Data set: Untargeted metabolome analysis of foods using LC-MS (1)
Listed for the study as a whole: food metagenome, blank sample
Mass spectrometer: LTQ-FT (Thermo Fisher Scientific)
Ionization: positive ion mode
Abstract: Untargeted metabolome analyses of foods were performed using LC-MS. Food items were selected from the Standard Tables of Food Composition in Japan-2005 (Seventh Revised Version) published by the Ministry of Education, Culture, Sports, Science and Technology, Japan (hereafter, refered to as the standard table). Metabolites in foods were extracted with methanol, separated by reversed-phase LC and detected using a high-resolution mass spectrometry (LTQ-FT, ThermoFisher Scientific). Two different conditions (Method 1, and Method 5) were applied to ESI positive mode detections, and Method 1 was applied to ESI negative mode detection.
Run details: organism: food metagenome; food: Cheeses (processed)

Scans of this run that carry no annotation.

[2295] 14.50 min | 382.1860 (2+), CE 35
616.311 163
596.372 95
535.353 523
406.327 180
389.248 55
373.251 999
364.819 54
364.143 83
339.978 163
326.119 43
312.136 43
278.107 43
229.048 155
201.123 152

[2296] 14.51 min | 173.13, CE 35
154.974 290
144.968 62
131.907 999
127.024 141
98.915 43

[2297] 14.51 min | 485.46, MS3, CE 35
468.459 999
467.307 116
450.316 75
398.166 68
370.292 57
252.196 82
240.050 75

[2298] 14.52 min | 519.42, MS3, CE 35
502.435 135
501.324 58
484.456 131
466.323 46
406.274 79
382.234 56
370.416 999
285.092 57
278.207 865
261.232 584
260.299 407
242.188 83
197.109 66
167.214 71

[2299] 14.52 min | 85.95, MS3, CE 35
64.240 999
61.917 984

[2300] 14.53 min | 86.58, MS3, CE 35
69.355 999

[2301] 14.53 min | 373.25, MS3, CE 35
364.480 421
359.460 88
355.725 122
349.214 50
340.062 999
326.096 319
312.005 338
278.135 316
201.095 51

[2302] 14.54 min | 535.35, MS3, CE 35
518.408 340
517.444 238
500.272 97
465.219 53
407.333 641
390.228 637
389.292 999
388.485 259
371.370 104
370.397 221
257.297 156
243.110 82
241.927 65
240.010 181
239.119 268
231.918 125
222.226 249
215.394 50

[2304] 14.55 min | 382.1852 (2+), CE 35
616.349 265
596.326 131
535.369 691
406.279 247
389.296 41
373.226 999
364.363 171
340.053 217
326.163 58
312.080 60
278.114 114
228.979 196
201.114 184
148.012 50

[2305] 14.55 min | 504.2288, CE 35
488.154 95
487.277 493
486.410 222
470.330 99
469.251 158
375.917 62
373.894 49
359.105 999
358.088 802
331.065 59
330.151 82
286.145 69
261.284 472
260.201 624
246.013 210
245.101 385
243.118 76
146.959 143

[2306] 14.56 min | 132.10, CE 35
85.945 999

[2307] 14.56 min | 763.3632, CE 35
747.469 172
746.440 964
745.415 999
728.447 126
666.419 136
649.454 153
648.381 313
617.433 162
616.393 216
615.515 136
614.387 231
599.421 279
596.398 219
535.310 177
519.322 277
486.419 191
485.343 271
468.335 125

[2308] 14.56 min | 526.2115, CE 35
509.250 528
508.310 86
481.361 41
411.241 913
398.403 57
394.288 71
380.147 151
282.177 999
267.166 46

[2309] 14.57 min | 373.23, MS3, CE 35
364.271 400
359.415 85
356.145 43
350.054 75
343.378 92
340.831 103
340.144 999
326.073 417
311.986 172
298.724 94
278.092 423
261.266 54
242.242 60
229.185 61
201.176 96
150.223 46
148.081 95
128.749 59

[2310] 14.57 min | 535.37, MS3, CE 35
518.405 702
517.464 159
499.151 72
482.350 105
407.334 599
390.226 136
389.286 999
388.592 496
372.295 160
371.205 65
370.389 64
343.265 72
340.388 115
260.079 281
257.227 268
241.995 116
240.151 308
239.197 309

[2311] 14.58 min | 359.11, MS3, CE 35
341.292 551
330.775 543
323.379 60
314.344 69
313.712 48
246.020 999
245.081 929
218.104 41

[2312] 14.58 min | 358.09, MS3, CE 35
340.269 86
330.321 41
329.710 154
313.280 86
298.158 85
245.051 999

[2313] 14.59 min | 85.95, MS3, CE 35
68.959 999

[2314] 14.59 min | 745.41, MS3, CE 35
728.547 296
727.923 101
727.305 254
596.477 999
579.772 62
578.426 864
561.400 59
551.757 91
519.371 231
517.252 43
502.354 61
501.294 59
470.533 58
468.183 320
450.437 107
370.328 68
335.494 90
260.293 90

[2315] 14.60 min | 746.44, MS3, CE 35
729.446 491
728.235 792
710.446 163
692.403 308
683.469 179
680.598 407
668.734 165
648.438 802
600.198 160
597.332 999
580.291 297
579.441 557
562.248 321
520.252 361
469.170 384
468.408 301
278.278 210
260.266 175

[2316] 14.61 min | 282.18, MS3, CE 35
265.158 396
264.151 440
248.129 150
179.990 64
169.089 999
151.999 165
151.067 364

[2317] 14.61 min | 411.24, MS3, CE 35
394.331 789
393.206 215
376.204 100
282.253 999
265.020 59
169.022 72

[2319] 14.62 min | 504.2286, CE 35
488.146 48
487.242 405
486.283 283
470.300 91
469.389 102
468.170 59
359.167 810
358.091 999
340.266 41
330.858 52
330.040 54
261.230 384
260.165 626
246.121 112
245.017 488
243.145 70
148.016 65
147.019 173

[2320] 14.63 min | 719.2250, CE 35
702.250 78
701.310 104
684.382 140
621.309 999
603.352 134
572.254 134
474.189 511
444.259 71
443.369 98
346.032 97
328.290 56
276.200 105

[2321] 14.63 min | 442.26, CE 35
230.184 999

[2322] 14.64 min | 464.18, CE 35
447.372 999
446.083 177
350.381 41
315.168 660
297.100 72
244.004 456
226.049 47

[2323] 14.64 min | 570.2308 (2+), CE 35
561.458 80
521.497 999
512.542 132
487.021 41

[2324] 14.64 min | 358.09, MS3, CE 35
340.334 83
329.740 134
245.010 999

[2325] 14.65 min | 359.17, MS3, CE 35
341.220 60
330.813 300
314.100 160
298.838 69
246.076 999
244.977 542

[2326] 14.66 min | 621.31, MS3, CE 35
604.365 460
603.277 392
586.377 332
475.358 41
474.271 373
457.390 63
456.570 98
346.195 999
345.186 325
328.259 856
318.163 104
300.240 62
298.220 100
276.069 216
259.112 100
217.057 241
